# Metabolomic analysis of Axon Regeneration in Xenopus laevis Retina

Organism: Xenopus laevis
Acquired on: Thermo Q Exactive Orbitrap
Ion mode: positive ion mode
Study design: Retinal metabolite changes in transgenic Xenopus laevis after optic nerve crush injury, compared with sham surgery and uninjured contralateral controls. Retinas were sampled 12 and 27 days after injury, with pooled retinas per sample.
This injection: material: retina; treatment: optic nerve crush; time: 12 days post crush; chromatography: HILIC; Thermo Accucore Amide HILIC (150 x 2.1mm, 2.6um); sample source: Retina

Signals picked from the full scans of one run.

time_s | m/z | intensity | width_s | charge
91 | 329.2359 | 1.8e5 | 4 | -
94 | 440.4093 | 1.7e6 | 10 | 1
94 | 240.1802 | 1.6e6 | 6 | -
94 | 460.2685 | 1.5e6 | 7 | -
94 | 522.3186 | 1.5e6 | 10 | 1
94 | 421.3165 | 1.5e6 | 6 | 1
94 | 361.3647 | 1.3e6 | 3 | -
94 | 444.3308 | 1.3e6 | 3 | 1
94 | 493.3128 | 1.2e6 | 7 | -
94 | 437.2349 | 1.2e6 | 6 | 1
94 | 478.2922 | 1.2e6 | 6 | -
94 | 453.2084 | 1.2e6 | 4 | 1
94 | 328.2325 | 1.2e6 | 10 | -
94 | 342.1013 | 1.2e6 | 6 | -
94 | 389.2565 | 1.1e6 | 7 | -
94 | 553.3126 | 1.1e6 | 5 | -
94 | 641.3649 | 1.0e6 | 5 | -
94 | 432.2375 | 9.5e5 | 9 | 1
94 | 675.3257 | 9.4e5 | 5 | -
94 | 326.2531 | 9.1e5 | 6 | -
94 | 537.3383 | 8.4e5 | 3 | -
94 | 438.3777 | 7.9e5 | 3 | -
94 | 387.0865 | 7.9e5 | 9 | -
94 | 571.2994 | 7.8e5 | 3 | 1
94 | 483.2471 | 7.2e5 | 3 | -
94 | 543.2476 | 7.1e5 | 5 | -
94 | 742.4490 | 6.6e5 | 7 | 1
94 | 685.3911 | 6.6e5 | 5 | -
94 | 497.2345 | 6.5e5 | 3 | -
94 | 468.4400 | 6.4e5 | 3 | 1
94 | 656.3932 | 6.3e5 | 6 | -
94 | 181.0622 | 6.3e5 | 8 | -
94 | 621.4391 | 6.2e5 | 6 | -
94 | 615.3259 | 6.1e5 | 6 | -
94 | 581.3649 | 6.1e5 | 6 | -
94 | 285.3271 | 6.0e5 | 5 | -
94 | 481.2610 | 5.6e5 | 7 | -
94 | 405.2603 | 5.6e5 | 6 | -
94 | 71.0821 | 5.6e5 | 4 | -
94 | 752.5140 | 5.6e5 | 6 | -
94 | 509.2866 | 5.5e5 | 3 | -
94 | 434.2661 | 5.1e5 | 5 | -
94 | 655.4000 | 5.1e5 | 7 | -
94 | 115.1231 | 5.1e5 | 5 | -
94 | 495.0898 | 4.8e5 | 6 | -
94 | 400.3052 | 4.8e5 | 10 | -
94 | 709.4915 | 4.6e5 | 6 | -
94 | 699.4259 | 4.6e5 | 6 | -
94 | 380.3364 | 4.5e5 | 9 | -
94 | 598.3415 | 4.4e5 | 7 | -
94 | 557.1788 | 4.4e5 | 9 | -
94 | 719.3522 | 4.2e5 | 6 | -
94 | 525.2874 | 4.2e5 | 6 | -
94 | 511.0848 | 4.2e5 | 6 | -
94 | 763.3784 | 4.1e5 | 8 | -
94 | 102.0553 | 3.9e5 | 7 | -
94 | 589.2709 | 3.8e5 | 8 | -
94 | 786.4746 | 3.7e5 | 7 | 1
94 | 453.1667 | 3.6e5 | 5 | -
94 | 479.0948 | 3.5e5 | 9 | -
94 | 240.9668 | 3.4e5 | 13 | -
94 | 480.2893 | 3.3e5 | 7 | -
94 | 81.9884 | 3.3e5 | 6 | -
94 | 608.3838 | 3.3e5 | 5 | -
94 | 334.2866 | 3.3e5 | 8 | -
94 | 410.1861 | 3.2e5 | 5 | -
94 | 729.4174 | 3.2e5 | 10 | -
94 | 450.2901 | 3.1e5 | 10 | -
94 | 473.3438 | 3.1e5 | 3 | -
94 | 659.5817 | 3.1e5 | 6 | -
94 | 411.1615 | 3.1e5 | 10 | -
94 | 414.2147 | 3.1e5 | 10 | -
94 | 472.3625 | 3.0e5 | 9 | -
94 | 531.3856 | 3.0e5 | 5 | -
94 | 503.3543 | 3.0e5 | 6 | -
94 | 529.2706 | 2.9e5 | 5 | -
94 | 669.4166 | 2.9e5 | 4 | -
94 | 327.3808 | 2.8e5 | 5 | -
94 | 252.1438 | 2.8e5 | 5 | -
94 | 632.3036 | 2.7e5 | 7 | -
94 | 386.2377 | 2.6e5 | 6 | -
94 | 528.2771 | 2.6e5 | 6 | -
94 | 376.3567 | 2.6e5 | 9 | -
94 | 210.1334 | 2.6e5 | 13 | -
94 | 516.3010 | 2.5e5 | 10 | -
94 | 571.4598 | 2.5e5 | 6 | -
94 | 190.1072 | 2.5e5 | 7 | -
94 | 230.2477 | 2.5e5 | 9 | -
94 | 546.3992 | 2.4e5 | 6 | -
94 | 506.3234 | 2.4e5 | 6 | -
94 | 521.3352 | 2.3e5 | 6 | -
94 | 461.3478 | 2.3e5 | 5 | -
94 | 452.3940 | 2.3e5 | 13 | -
94 | 342.2115 | 2.3e5 | 6 | -
94 | 430.2637 | 2.2e5 | 6 | -
94 | 613.3707 | 2.2e5 | 6 | -
94 | 332.2707 | 2.2e5 | 5 | -
94 | 517.3699 | 2.2e5 | 10 | -
94 | 485.2448 | 2.2e5 | 8 | -
94 | 371.2399 | 2.2e5 | 14 | -
94 | 89.1159 | 2.1e5 | 6 | -
94 | 340.3571 | 2.1e5 | 8 | -
94 | 577.3704 | 2.1e5 | 6 | -
94 | 513.4182 | 2.1e5 | 8 | -
94 | 496.4196 | 2.0e5 | 7 | -
94 | 444.3079 | 2.0e5 | 5 | -
94 | 355.1513 | 1.9e5 | 5 | -
94 | 422.3829 | 1.9e5 | 9 | -
94 | 617.3222 | 1.8e5 | 8 | -
94 | 615.4854 | 1.8e5 | 6 | -
94 | 830.5005 | 1.8e5 | 10 | -
94 | 206.0780 | 1.8e5 | 13 | -
94 | 680.4792 | 1.8e5 | 6 | -
94 | 521.2557 | 1.7e5 | 8 | -
94 | 561.3955 | 1.7e5 | 7 | -
94 | 447.3817 | 1.7e5 | 8 | -
94 | 272.2772 | 1.6e5 | 6 | -
95 | 87.7011 | 3.6e5 | 7 | -
95 | 87.7022 | 2.2e5 | 9 | -
95 | 87.6984 | 1.6e5 | 9 | -
97 | 81.0454 | 1.7e6 | 4 | -
97 | 95.0608 | 1.6e6 | 6 | -
97 | 100.1125 | 1.3e6 | 4 | -
97 | 75.1004 | 1.3e6 | 4 | -
97 | 123.0792 | 1.2e6 | 6 | -
97 | 520.3319 | 1.1e6 | 6 | -
97 | 345.2306 | 1.1e6 | 6 | -
97 | 69.0454 | 1.0e6 | 6 | -
97 | 301.0748 | 8.6e5 | 7 | -
97 | 258.2787 | 7.5e5 | 6 | -
97 | 372.2585 | 5.9e5 | 6 | -
97 | 130.1590 | 5.7e5 | 6 | -
97 | 207.0750 | 5.7e5 | 6 | -
97 | 416.2272 | 5.0e5 | 6 | -
97 | 148.0967 | 4.9e5 | 5 | -
97 | 197.1283 | 4.7e5 | 6 | -
97 | 150.1277 | 4.3e5 | 14 | -
97 | 296.2428 | 4.3e5 | 6 | -
97 | 97.0765 | 4.1e5 | 7 | -
97 | 461.2721 | 4.1e5 | 6 | -
97 | 245.1281 | 3.9e5 | 5 | -
97 | 416.2846 | 3.7e5 | 6 | -
97 | 206.1021 | 3.7e5 | 12 | -
97 | 479.2957 | 3.4e5 | 7 | -
97 | 101.1077 | 3.0e5 | 6 | -
97 | 560.3265 | 2.9e5 | 6 | -
97 | 336.3104 | 2.8e5 | 8 | -
97 | 322.2949 | 2.8e5 | 5 | -
97 | 708.5102 | 2.8e5 | 7 | -
97 | 213.1525 | 2.7e5 | 13 | -
97 | 106.0865 | 2.6e5 | 6 | -
97 | 295.0880 | 2.6e5 | 10 | -
97 | 222.1698 | 2.3e5 | 5 | -
97 | 703.3785 | 2.3e5 | 14 | -
97 | 590.4253 | 2.3e5 | 7 | -
97 | 479.3584 | 2.2e5 | 8 | -
97 | 354.2844 | 2.2e5 | 6 | -
97 | 141.1021 | 2.1e5 | 5 | -
97 | 474.2909 | 2.1e5 | 6 | -
97 | 516.3886 | 2.0e5 | 7 | -
97 | 472.2746 | 2.0e5 | 6 | -
97 | 336.2738 | 2.0e5 | 6 | -
97 | 644.4935 | 1.9e5 | 7 | -
97 | 436.2631 | 1.9e5 | 6 | -
97 | 280.1907 | 1.9e5 | 6 | -
97 | 536.3643 | 1.9e5 | 7 | -
97 | 460.3108 | 1.8e5 | 6 | -
97 | 652.4106 | 1.7e5 | 7 | -
97 | 327.0730 | 1.7e5 | 7 | -
97 | 753.5181 | 1.5e5 | 6 | -
97 | 330.2269 | 1.5e5 | 6 | -
97 | 578.4157 | 1.4e5 | 6 | -
97 | 525.3192 | 1.4e5 | 6 | -
97 | 407.0497 | 1.4e5 | 6 | -
97 | 557.4443 | 1.4e5 | 5 | -
97 | 678.4770 | 1.4e5 | 9 | -
97 | 702.5353 | 1.3e5 | 6 | -
97 | 309.2460 | 1.3e5 | 7 | -
97 | 657.3972 | 1.3e5 | 7 | -
97 | 197.2092 | 1.2e5 | 5 | -
107 | 146.1173 | 1.2e6 | 4 | -
107 | 79.9902 | 8.5e5 | 4 | -
107 | 88.1125 | 8.1e5 | 4 | -
107 | 105.1106 | 6.2e5 | 4 | -
107 | 261.1303 | 5.4e5 | 4 | -
107 | 282.3149 | 5.1e5 | 4 | 1
107 | 87.0921 | 4.4e5 | 4 | -
107 | 273.1665 | 4.4e5 | 4 | 1
107 | 217.1042 | 4.2e5 | 4 | -
107 | 95.0607 | 4.0e5 | 4 | -
107 | 331.2083 | 3.9e5 | 4 | -
107 | 87.1002 | 3.5e5 | 4 | -
107 | 167.1540 | 3.2e5 | 4 | -
107 | 314.3045 | 2.4e5 | 4 | -
107 | 81.0452 | 2.3e5 | 4 | -
107 | 321.1302 | 1.9e5 | 4 | -
107 | 597.3385 | 1.8e5 | 4 | -
107 | 69.0453 | 1.8e5 | 4 | -
107 | 553.3125 | 1.5e5 | 4 | -
107 | 631.2992 | 1.4e5 | 4 | 1
107 | 342.1010 | 1.4e5 | 4 | -
107 | 155.1442 | 1.4e5 | 4 | -
107 | 121.0163 | 1.3e5 | 4 | -
107 | 144.9819 | 1.3e5 | 4 | -
107 | 277.1043 | 1.3e5 | 4 | -
115 | 141.1384 | 1.8e6 | 6 | -
115 | 220.0900 | 1.7e6 | 6 | 1
115 | 251.1849 | 1.7e6 | 9 | -
115 | 313.3206 | 1.6e6 | 5 | 1
115 | 139.0501 | 1.6e6 | 9 | -
115 | 139.1228 | 1.6e6 | 9 | -
115 | 132.1018 | 1.6e6 | 6 | -
115 | 654.3966 | 1.6e6 | 10 | 1
115 | 308.2425 | 1.6e6 | 9 | -
115 | 118.0864 | 1.5e6 | 7 | -
115 | 314.3047 | 1.5e6 | 10 | -
115 | 460.2683 | 1.4e6 | 6 | -
115 | 318.2786 | 1.4e6 | 10 | 1
115 | 421.3164 | 1.4e6 | 5 | 1
115 | 118.1228 | 1.3e6 | 10 | -
115 | 271.2739 | 1.3e6 | 9 | -
115 | 478.2921 | 1.3e6 | 6 | 1
115 | 285.2896 | 1.3e6 | 5 | 1
115 | 326.3774 | 1.3e6 | 7 | 1
115 | 328.2323 | 1.3e6 | 10 | 1
115 | 393.2085 | 1.3e6 | 6 | 1
115 | 483.1644 | 1.3e6 | 4 | 1
115 | 698.4228 | 1.3e6 | 9 | 1
115 | 208.1177 | 1.2e6 | 6 | -
115 | 365.1565 | 1.2e6 | 6 | 1
115 | 664.4617 | 1.2e6 | 10 | 1
115 | 182.1901 | 1.1e6 | 10 | -
115 | 239.1485 | 1.1e6 | 10 | -
115 | 348.3254 | 1.1e6 | 6 | -
115 | 371.0914 | 1.1e6 | 5 | 1
115 | 299.3052 | 1.1e6 | 10 | 1
115 | 102.1280 | 1.0e6 | 4 | -
115 | 277.0772 | 1.0e6 | 6 | -
115 | 270.2786 | 1.0e6 | 5 | -
115 | 493.3124 | 1.0e6 | 5 | 1
115 | 429.3719 | 9.7e5 | 6 | 1
115 | 144.9820 | 9.6e5 | 7 | -
115 | 296.2941 | 9.5e5 | 7 | -
115 | 409.1826 | 9.5e5 | 5 | 1
115 | 312.2890 | 9.2e5 | 7 | 1
115 | 708.4878 | 9.2e5 | 5 | -
115 | 321.1303 | 9.1e5 | 6 | -
115 | 440.4089 | 8.9e5 | 6 | 1
115 | 130.1590 | 8.4e5 | 9 | -
115 | 301.0746 | 8.3e5 | 6 | -
115 | 127.1230 | 8.3e5 | 6 | -
115 | 326.2530 | 8.2e5 | 6 | -
115 | 119.1180 | 8.2e5 | 5 | -
115 | 366.2914 | 8.1e5 | 6 | 1
115 | 387.0863 | 8.0e5 | 7 | 1
115 | 742.4488 | 8.0e5 | 6 | 1
115 | 553.3125 | 7.7e5 | 6 | 1
115 | 368.4243 | 7.7e5 | 6 | 1
115 | 155.1443 | 7.5e5 | 7 | -
115 | 481.2609 | 7.4e5 | 6 | -
115 | 557.1783 | 7.4e5 | 5 | 1
115 | 277.1044 | 7.3e5 | 7 | -
115 | 527.2735 | 7.3e5 | 6 | 1
115 | 453.2085 | 7.3e5 | 7 | 1
115 | 497.2347 | 7.2e5 | 7 | -
115 | 434.2659 | 7.0e5 | 5 | -
115 | 342.1011 | 6.9e5 | 10 | -
115 | 215.1251 | 6.9e5 | 8 | -
115 | 342.3359 | 6.9e5 | 5 | -
115 | 114.1279 | 6.8e5 | 10 | -
115 | 338.2601 | 6.8e5 | 6 | -
115 | 495.0895 | 6.8e5 | 4 | 1
115 | 400.3050 | 6.4e5 | 10 | -
115 | 537.3386 | 6.4e5 | 6 | 1
115 | 116.1071 | 6.4e5 | 8 | -
115 | 173.0782 | 6.4e5 | 8 | -
115 | 587.2736 | 6.3e5 | 6 | -
115 | 242.2838 | 6.3e5 | 10 | -
115 | 313.1978 | 6.2e5 | 8 | -
115 | 631.2998 | 6.2e5 | 7 | 1
115 | 372.2584 | 6.0e5 | 9 | -
115 | 195.1490 | 6.0e5 | 12 | -
115 | 270.3149 | 5.9e5 | 6 | -
115 | 132.0031 | 5.9e5 | 8 | -
115 | 641.3648 | 5.8e5 | 6 | 1
115 | 197.1282 | 5.8e5 | 7 | -
115 | 160.1330 | 5.7e5 | 7 | -
115 | 472.3623 | 5.6e5 | 10 | -
115 | 374.3409 | 5.5e5 | 6 | -
115 | 432.2372 | 5.4e5 | 4 | -
115 | 786.4750 | 5.4e5 | 6 | -
115 | 155.1540 | 5.3e5 | 5 | -
115 | 173.1071 | 5.3e5 | 4 | -
115 | 675.3257 | 5.1e5 | 7 | 1
115 | 543.2473 | 5.1e5 | 7 | -
115 | 330.3147 | 5.1e5 | 7 | -
115 | 148.0966 | 5.0e5 | 9 | -
115 | 430.2428 | 5.0e5 | 7 | -
115 | 190.0860 | 4.8e5 | 10 | -
115 | 482.4041 | 4.8e5 | 6 | -
115 | 336.2737 | 4.7e5 | 10 | -
115 | 123.0553 | 4.7e5 | 5 | -
115 | 233.0781 | 4.7e5 | 8 | -
115 | 222.1697 | 4.7e5 | 12 | -
115 | 509.2865 | 4.7e5 | 6 | -
115 | 405.0525 | 4.7e5 | 6 | -
115 | 179.0635 | 4.5e5 | 12 | -
115 | 438.3780 | 4.5e5 | 6 | -
115 | 153.1384 | 4.5e5 | 6 | -
115 | 206.1020 | 4.5e5 | 10 | -
115 | 571.2994 | 4.5e5 | 6 | 1
115 | 295.0878 | 4.3e5 | 7 | -
115 | 312.3618 | 4.3e5 | 7 | -
115 | 511.0846 | 4.2e5 | 6 | -
115 | 615.3256 | 4.1e5 | 6 | -
115 | 399.2499 | 4.1e5 | 5 | -
115 | 159.1126 | 4.1e5 | 4 | -
115 | 121.9745 | 4.0e5 | 7 | -
115 | 719.3519 | 3.8e5 | 6 | -
115 | 202.1798 | 3.8e5 | 6 | -
115 | 536.3639 | 3.8e5 | 4 | -
115 | 560.3264 | 3.8e5 | 6 | -
115 | 625.3911 | 3.7e5 | 10 | 1
115 | 468.3885 | 3.7e5 | 6 | -
115 | 299.1208 | 3.7e5 | 9 | -
115 | 302.2837 | 3.7e5 | 7 | -
115 | 424.3622 | 3.7e5 | 5 | -
115 | 685.3908 | 3.7e5 | 6 | 1
115 | 146.9802 | 3.6e5 | 9 | -
115 | 172.1693 | 3.6e5 | 5 | -
115 | 458.1441 | 3.6e5 | 7 | -
115 | 334.2864 | 3.5e5 | 6 | -
115 | 416.2270 | 3.5e5 | 4 | -
115 | 230.2475 | 3.5e5 | 7 | -
115 | 526.4302 | 3.5e5 | 6 | -
115 | 405.2603 | 3.5e5 | 7 | -
115 | 569.3132 | 3.4e5 | 6 | -
115 | 188.1642 | 3.4e5 | 8 | -
115 | 347.1300 | 3.4e5 | 6 | -
115 | 516.3885 | 3.3e5 | 10 | -
115 | 410.3467 | 3.2e5 | 5 | -
115 | 228.2318 | 3.2e5 | 8 | -
115 | 193.1811 | 3.2e5 | 6 | -
115 | 454.3728 | 3.2e5 | 5 | -
115 | 474.2903 | 3.1e5 | 6 | -
115 | 174.1850 | 3.1e5 | 10 | -
115 | 254.2837 | 3.1e5 | 5 | -
115 | 506.3235 | 3.0e5 | 9 | -
115 | 556.4406 | 3.0e5 | 6 | -
115 | 512.4147 | 2.9e5 | 6 | -
115 | 219.0948 | 2.9e5 | 9 | -
115 | 291.2158 | 2.9e5 | 8 | -
115 | 366.3207 | 2.9e5 | 7 | -
115 | 129.1386 | 2.9e5 | 7 | -
115 | 479.0947 | 2.9e5 | 10 | -
115 | 391.1927 | 2.9e5 | 7 | -
115 | 499.2210 | 2.9e5 | 6 | -
115 | 272.2942 | 2.9e5 | 10 | -
115 | 141.1021 | 2.9e5 | 6 | -
115 | 729.4168 | 2.9e5 | 5 | -
115 | 368.3513 | 2.8e5 | 10 | -
115 | 414.3359 | 2.8e5 | 8 | -
115 | 280.1903 | 2.8e5 | 6 | -
115 | 468.4402 | 2.6e5 | 8 | -
115 | 150.1275 | 2.6e5 | 8 | -
115 | 659.3517 | 2.6e5 | 6 | -
115 | 604.3523 | 2.5e5 | 6 | -
115 | 487.3594 | 2.5e5 | 6 | -
115 | 429.3180 | 2.5e5 | 7 | -
115 | 326.1574 | 2.5e5 | 10 | -
115 | 444.3077 | 2.4e5 | 9 | -
115 | 546.3987 | 2.4e5 | 9 | -
115 | 542.4249 | 2.4e5 | 7 | -
115 | 272.2579 | 2.4e5 | 9 | -
115 | 316.3205 | 2.4e5 | 5 | -
115 | 340.3567 | 2.4e5 | 7 | -
115 | 386.2377 | 2.4e5 | 12 | -
115 | 174.1487 | 2.3e5 | 6 | -
115 | 669.4170 | 2.3e5 | 12 | -
115 | 356.3151 | 2.3e5 | 6 | -
115 | 362.3045 | 2.1e5 | 9 | -
115 | 614.4819 | 2.1e5 | 6 | -
115 | 453.1664 | 2.1e5 | 5 | -
115 | 328.1385 | 2.1e5 | 10 | -
115 | 309.2263 | 2.0e5 | 10 | -
115 | 425.2862 | 2.0e5 | 7 | -
115 | 634.4510 | 2.0e5 | 12 | -
115 | 703.3777 | 2.0e5 | 8 | -
115 | 504.3370 | 2.0e5 | 8 | -
115 | 303.1410 | 2.0e5 | 13 | -
115 | 190.1071 | 1.9e5 | 12 | -
115 | 507.3272 | 1.9e5 | 7 | -
115 | 600.4666 | 1.9e5 | 8 | -
115 | 255.1562 | 1.9e5 | 10 | -
115 | 484.3831 | 1.8e5 | 4 | -
115 | 200.2006 | 1.8e5 | 10 | -
115 | 477.3422 | 1.8e5 | 7 | -
115 | 763.3777 | 1.7e5 | 10 | -
115 | 441.1757 | 1.7e5 | 12 | -
115 | 528.4092 | 1.6e5 | 7 | -
